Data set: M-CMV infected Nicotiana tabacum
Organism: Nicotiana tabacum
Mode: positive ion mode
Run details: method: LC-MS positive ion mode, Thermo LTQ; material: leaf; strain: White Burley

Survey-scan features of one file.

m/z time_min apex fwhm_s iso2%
403.9 0.58 3.6e4 6 -
552.4 0.58 3.4e4 5 -
473.9 0.58 3.4e4 2 -
603.2 0.58 3.4e4 4 -
501.6 0.58 3.4e4 3 -
360.7 0.58 3.4e4 4 -
378.6 0.58 3.2e4 2 -
609.1 0.58 3.1e4 5 -
483.3 0.58 3.1e4 5 -
88.3 0.58 3.0e4 3 -
555.1 0.58 2.8e4 4 -
302.3 0.58 2.8e4 4 -
718.7 0.58 2.8e4 9 -
912.4 0.58 2.7e4 3 -
584.4 0.58 2.7e4 4 -
759.1 0.58 2.6e4 2 -
633.4 0.58 2.6e4 4 -
665.6 0.58 2.6e4 4 -
371.2 0.58 2.6e4 2 -
432.6 0.58 2.6e4 5 -
648.8 0.58 2.6e4 8 -
910.8 0.58 2.6e4 4 -
980.5 0.58 2.5e4 3 -
681.2 0.58 2.5e4 6 -
756.5 0.58 2.5e4 3 -
408.7 0.58 2.4e4 3 -
595.0 0.58 2.4e4 2 -
381.6 0.58 2.4e4 4 -
825.5 0.58 2.3e4 6 -
582.0 0.58 2.3e4 2 -
380.5 0.58 2.3e4 5 -
819.2 0.58 2.3e4 5 -
685.7 0.58 2.2e4 6 -
782.7 0.58 2.2e4 5 -
415.0 0.58 2.2e4 2 -
958.9 0.58 2.1e4 3 -
411.5 0.58 2.1e4 3 -
749.3 0.58 2.0e4 5 -
845.3 0.58 2.0e4 2 -
970.4 0.58 1.9e4 3 -
564.9 0.58 1.9e4 7 -
613.9 0.58 1.8e4 4 -
362.1 0.58 6.6e4 3 -
424.9 0.58 5.6e4 2 -
481.2 0.58 5.1e4 1 -
460.1 0.58 4.7e4 5 -
496.1 0.58 4.4e4 3 -
417.9 0.58 4.1e4 2 -
430.5 0.58 3.9e4 5 -
444.1 0.58 3.7e4 6 -
790.8 0.58 3.3e4 3 -
482.5 0.58 3.2e4 5 -
797.2 0.58 3.1e4 3 -
642.9 0.58 2.9e4 6 -
776.2 0.58 2.8e4 3 -
582.8 0.58 2.8e4 3 -
989.4 0.58 2.7e4 3 -
376.4 0.58 2.7e4 6 -
576.0 0.58 2.6e4 2 -
821.9 0.58 2.6e4 3 -
540.2 0.58 2.6e4 5 -
466.4 0.58 2.6e4 6 -
379.7 0.58 2.6e4 5 -
770.8 0.58 2.1e4 7 -
752.1 0.58 2.0e4 3 -
675.7 0.58 2.0e4 3 -
431.8 0.58 2.0e4 2 -
644.2 0.58 1.9e4 2 -
627.3 0.58 1.7e4 6 -
225.1 0.58 1.7e4 7 -
884.9 0.58 1.6e4 3 -
348.8 0.59 6.7e4 5 -
474.9 0.59 5.6e4 6 -
419.5 0.59 3.2e4 5 -
603.8 0.59 3.0e4 4 -
636.7 0.59 2.8e4 3 -
318.2 0.59 2.7e4 6 -
640.7 0.59 2.5e4 6 -
619.8 0.59 2.1e4 3 -
812.8 0.59 1.9e4 3 -
320.3 0.59 1.6e4 3 -
811.9 0.59 1.5e4 5 -
828.9 0.59 1.4e4 3 -
676.8 0.59 1.4e4 3 -
703.9 0.60 4.8e4 4 -
317.2 0.60 4.2e4 4 -
350.8 0.60 3.1e4 2 -
514.1 0.60 2.6e4 3 -
559.0 0.60 2.5e4 3 -
820.6 0.60 2.3e4 4 -
434.7 0.60 2.2e4 3 -
782.2 0.60 2.1e4 6 -
646.4 0.60 2.0e4 3 -
621.9 0.60 1.8e4 3 -
661.5 0.60 1.7e4 4 -
843.7 0.60 1.7e4 4 -
284.8 0.61 3.3e4 3 -
528.5 0.61 2.5e4 6 -
496.9 0.61 2.2e4 4 -
597.8 0.61 2.2e4 4 -
403.1 0.61 2.2e4 6 -
552.9 0.61 1.9e4 3 -
205.0 0.61 6.1e4 7 -
618.8 0.61 3.3e4 4 -
651.0 0.61 2.2e4 2 -
735.0 0.61 2.2e4 2 -
488.8 0.62 6.6e4 1 -
420.9 0.62 6.3e4 2 -
550.8 0.62 5.5e4 2 -
298.8 0.62 5.4e4 3 -
406.9 0.62 3.8e4 2 -
323.0 0.62 3.6e4 2 -
490.8 0.62 3.5e4 3 -
518.8 0.62 3.0e4 2 -
870.8 0.62 2.5e4 2 -
620.9 0.62 2.0e4 5 -
748.2 0.62 2.0e4 3 -
802.5 0.62 2.0e4 3 -
435.1 0.62 1.5e4 3 -
546.5 0.63 5.1e4 3 -
548.6 0.63 4.9e4 2 -
504.7 0.63 4.9e4 2 -
572.6 0.63 4.8e4 3 -
632.6 0.63 3.9e4 3 -
672.9 0.63 3.7e4 4 -
656.5 0.63 3.7e4 4 -
764.6 0.63 3.2e4 2 -
464.8 0.63 3.2e4 2 -
634.7 0.63 3.0e4 2 -
213.0 0.63 2.9e4 4 -
746.4 0.63 2.8e4 6 -
588.3 0.63 2.7e4 3 -
800.5 0.63 2.7e4 2 -
756.7 0.63 2.5e4 2 -
840.7 0.63 2.4e4 2 -
664.6 0.63 2.3e4 3 -
824.6 0.63 2.2e4 4 -
708.7 0.63 2.2e4 2 -
382.9 0.63 2.1e4 2 -
444.8 0.63 2.1e4 3 -
630.3 0.63 2.0e4 8 -
629.8 0.63 1.9e4 3 -
886.5 0.63 1.9e4 2 -
624.9 0.63 1.7e4 3 -
925.7 0.63 1.6e4 2 -
988.2 0.63 1.5e4 6 -
769.1 0.63 1.5e4 4 -
726.7 0.63 1.4e4 3 -
794.5 0.63 8.2e4 2 -
510.8 0.63 8.1e4 2 -
191.0 0.63 7.2e4 2 -
358.9 0.63 7.1e4 2 -
460.2 0.63 7.0e4 2 -
275.0 0.63 6.7e4 3 -
796.4 0.63 6.6e4 2 -
258.7 0.63 6.3e4 2 -
342.9 0.63 5.8e4 2 -
610.7 0.63 5.5e4 2 -
442.8 0.63 5.3e4 2 -
716.6 0.63 4.9e4 2 -
594.7 0.63 4.8e4 2 -
630.8 0.63 4.8e4 1 -
426.8 0.63 4.4e4 2 -
528.8 0.63 4.4e4 2 -
632.8 0.63 4.2e4 2 -
378.9 0.63 3.9e4 2 -
711.7 0.63 3.5e4 2 -
762.7 0.63 3.5e4 2 -
878.5 0.63 3.4e4 2 -
296.9 0.63 3.4e4 3 -
626.1 0.63 3.3e4 4 -
695.0 0.63 3.0e4 3 -
780.6 0.63 2.9e4 6 -
846.5 0.63 2.9e4 2 -
798.5 0.63 2.8e4 2 -
616.9 0.63 2.7e4 7 -
964.1 0.63 2.7e4 4 -
962.5 0.63 2.7e4 2 -
596.8 0.63 2.6e4 2 -
662.7 0.63 2.6e4 2 -
669.7 0.63 2.5e4 2 -
295.0 0.63 2.4e4 2 -
920.8 0.63 2.3e4 5 -
923.7 0.63 1.9e4 2 -
909.3 0.63 1.9e4 3 -
955.8 0.63 1.8e4 4 -
788.5 0.63 1.8e4 2 -
746.9 0.63 1.7e4 9 -
737.9 0.63 1.7e4 6 -
736.9 0.63 1.6e4 3 -
876.7 0.63 1.5e4 2 -
366.8 0.64 7.8e4 2 -
618.6 0.64 5.6e4 2 -
702.4 0.64 5.1e4 2 -
608.6 0.64 4.5e4 2 -
768.4 0.64 4.0e4 3 -
259.0 0.64 3.9e4 2 -
784.6 0.64 3.9e4 2 -
606.7 0.64 3.9e4 2 -
536.8 0.64 3.8e4 2 -
612.6 0.64 3.4e4 3 -
786.7 0.64 3.2e4 3 -
620.5 0.64 3.1e4 2 -
690.6 0.64 3.0e4 3 -
852.5 0.64 3.0e4 3 -
524.0 0.64 3.0e4 3 -
860.2 0.64 2.9e4 2 -
785.9 0.64 2.9e4 2 -
863.8 0.64 2.7e4 2 -
868.3 0.64 2.6e4 2 -
692.4 0.64 2.5e4 2 -
954.4 0.64 2.4e4 2 -
748.7 0.64 2.3e4 2 -
109.0 0.64 2.3e4 2 -
874.7 0.64 2.3e4 2 -
211.0 0.64 2.3e4 2 -
600.8 0.64 2.2e4 2 -
696.9 0.64 2.2e4 2 -
862.0 0.64 2.1e4 2 -
774.6 0.64 2.1e4 2 -
676.5 0.64 2.0e4 3 -
584.8 0.64 2.0e4 3 -
686.6 0.64 2.0e4 2 -
844.6 0.64 1.9e4 4 -
928.5 0.64 1.8e4 2 -
836.5 0.64 1.8e4 5 -
918.4 0.64 1.7e4 2 -
752.8 0.64 1.6e4 3 -
771.7 0.64 1.6e4 3 -
433.0 0.64 1.5e4 1 -
978.9 0.64 1.5e4 3 -
970.7 0.64 1.5e4 2 -
601.9 0.64 1.5e4 2 -
720.7 0.64 1.5e4 2 -
524.8 0.65 6.4e4 2 -
100.1 0.65 4.1e4 1 -
684.1 0.65 3.9e4 5 -
516.7 0.65 3.8e4 2 -
680.6 0.65 3.4e4 2 -
994.7 0.65 2.7e4 2 -
864.5 0.65 2.7e4 4 -
586.8 0.65 2.6e4 2 -
602.5 0.65 2.6e4 4 -
568.7 0.65 2.4e4 2 -
592.7 0.65 2.0e4 1 -
520.7 0.65 2.0e4 5 -
890.4 0.65 2.0e4 2 -
842.6 0.65 2.0e4 6 -
699.8 0.65 1.9e4 3 -
772.5 0.65 1.9e4 2 -
285.1 0.65 1.9e4 2 -
949.4 0.65 1.9e4 1 -
251.0 0.65 1.7e4 1 -
885.7 0.65 1.7e4 3 -
563.8 0.65 1.7e4 3 -
945.7 0.65 1.7e4 2 -
776.7 0.65 1.5e4 3 -
759.8 0.65 1.5e4 2 -
751.0 0.65 1.4e4 2 -
999.6 0.65 1.4e4 3 -
263.2 0.65 4.6e4 1 -
173.1 0.65 4.2e4 2 -
156.2 0.65 2.0e4 3 -
294.0 0.66 3.8e4 2 -
321.0 0.66 6.6e4 1 -
320.2 0.66 2.9e4 2 -
270.1 0.66 2.0e4 2 -
307.1 0.67 6.2e4 2 -
277.1 0.67 4.9e4 2 -
201.2 0.68 8.1e4 3 -
338.3 0.68 6.0e4 2 -
152.1 0.68 5.5e4 4 -
249.1 0.68 2.1e4 5 -
306.3 0.68 2.0e4 2 -
355.1 0.69 2.5e4 3 -
233.2 0.69 1.6e4 2 -
367.9 0.69 1.6e4 3 -
86.1 0.69 1.5e4 2 -
250.5 0.69 1.4e4 3 -
187.1 0.69 8.2e4 5 -
265.1 0.69 8.2e4 1 10
350.0 0.69 7.4e4 3 -
246.3 0.69 7.0e4 1 14
332.2 0.69 4.3e4 3 -
220.0 0.69 3.8e4 4 -
327.9 0.69 1.6e4 2 -
176.1 0.70 7.6e4 3 -
194.9 0.70 4.7e4 3 -
153.1 0.70 4.2e4 3 -
177.0 0.70 4.2e4 2 -
166.1 0.70 3.6e4 2 -
127.1 0.70 3.1e4 8 -
141.1 0.70 2.2e4 2 -
391.2 0.70 2.1e4 8 -
114.1 0.70 1.8e4 11 -
258.2 0.70 1.7e4 3 -
97.0 0.70 1.6e4 8 -
228.1 0.71 5.6e4 3 -
325.1 0.71 4.9e4 2 12
143.1 0.71 2.4e4 31 -
108.0 0.71 1.8e4 26 -
140.1 0.71 1.5e4 4 -
180.1 0.71 4.9e4 4 -
256.2 0.71 3.0e4 2 -
159.1 0.71 1.6e4 8 -
129.1 0.72 2.6e4 4 -
179.1 0.73 6.0e4 3 -
100.1 0.73 3.0e4 4 -
91.9 0.73 2.4e4 12 -
160.1 0.73 6.5e4 2 -
246.2 0.73 4.4e4 1 -
110.9 0.73 2.9e4 3 -
373.3 0.74 6.0e4 2 -
154.1 0.74 4.9e4 3 -
360.2 0.74 4.5e4 3 -
110.1 0.74 2.4e4 4 -
295.4 0.74 1.6e4 3 -
101.0 0.75 4.1e4 30 -
230.4 0.75 2.0e4 2 -
393.9 0.75 1.9e4 2 -
532.2 0.75 1.8e4 2 -
850.0 0.75 2.8e4 2 -
125.0 0.75 2.7e4 4 -
222.1 0.75 2.5e4 5 -
255.1 0.76 5.3e4 3 -
308.0 0.76 5.1e4 2 -
370.2 0.76 4.5e4 2 24
235.2 0.76 3.2e4 2 -
340.1 0.76 1.9e4 3 -
307.3 0.76 1.7e4 2 -
439.3 0.76 1.6e4 2 -
687.9 0.76 1.4e4 3 -
120.9 0.77 7.4e4 30 -
269.2 0.77 2.2e4 5 -
369.5 0.77 2.1e4 2 -
99.1 0.77 5.3e4 3 -
268.3 0.77 2.1e4 2 -
196.1 0.78 1.9e4 4 -
309.9 0.79 1.8e4 2 -
224.3 0.80 4.0e4 2 -
400.9 0.80 2.2e4 2 -
184.1 0.81 6.0e4 2 -
401.7 0.81 5.2e4 2 -
215.1 0.81 3.0e4 3 -
220.2 0.81 1.7e4 4 -
302.1 0.81 2.3e4 3 -
240.1 0.81 1.9e4 6 -
522.1 0.81 1.8e4 3 -
162.4 0.82 2.8e4 4 -
701.5 0.82 2.1e4 2 -
365.3 0.82 1.9e4 2 -
702.1 0.82 5.2e4 2 -
676.9 0.82 3.6e4 1 10
474.9 0.82 2.2e4 2 -
277.3 0.83 6.8e4 3 -
269.2 0.83 2.9e4 2 -
218.2 0.83 1.4e4 4 -
445.3 0.84 1.6e4 2 -
247.9 0.85 3.5e4 6 -
306.1 0.85 3.4e4 2 -
264.2 0.86 8.1e4 2 -
182.0 0.86 5.4e4 4 -
190.1 0.86 4.8e4 2 -
206.2 0.86 4.4e4 7 -
273.2 0.86 3.0e4 2 -
265.3 0.86 2.5e4 2 -
138.0 0.86 2.5e4 2 -
445.0 0.87 3.2e4 2 -
436.8 0.87 3.0e4 4 -
500.1 0.87 1.7e4 2 -
641.9 0.87 1.6e4 2 -
285.3 0.87 1.6e4 5 -
166.9 0.88 6.7e4 4 -
236.1 0.88 2.2e4 3 -
288.0 0.88 2.1e4 4 -
247.3 0.88 1.7e4 5 -
320.0 0.88 1.5e4 4 -
267.2 0.88 2.8e4 3 -
325.1 0.88 2.3e4 4 -
456.9 0.88 1.8e4 4 -
441.1 0.88 1.6e4 6 -
178.0 0.88 1.4e4 12 -
157.0 0.89 7.7e4 4 -
472.7 0.89 3.8e4 4 -
203.1 0.89 3.3e4 2 -
245.2 0.89 1.9e4 2 -
293.2 0.89 1.5e4 8 -
340.2 0.90 5.6e4 4 -
246.3 0.90 4.1e4 2 -
379.9 0.90 2.9e4 2 -
123.0 0.90 2.8e4 11 -
344.1 0.90 1.6e4 2 -
472.0 0.90 1.5e4 3 -
269.8 0.91 5.8e4 2 -
269.1 0.91 2.5e4 2 -
208.9 0.91 6.0e4 2 -
271.0 0.91 5.5e4 2 -
369.0 0.91 2.3e4 2 -
414.0 0.92 2.1e4 2 -
132.2 0.92 6.9e4 1 -
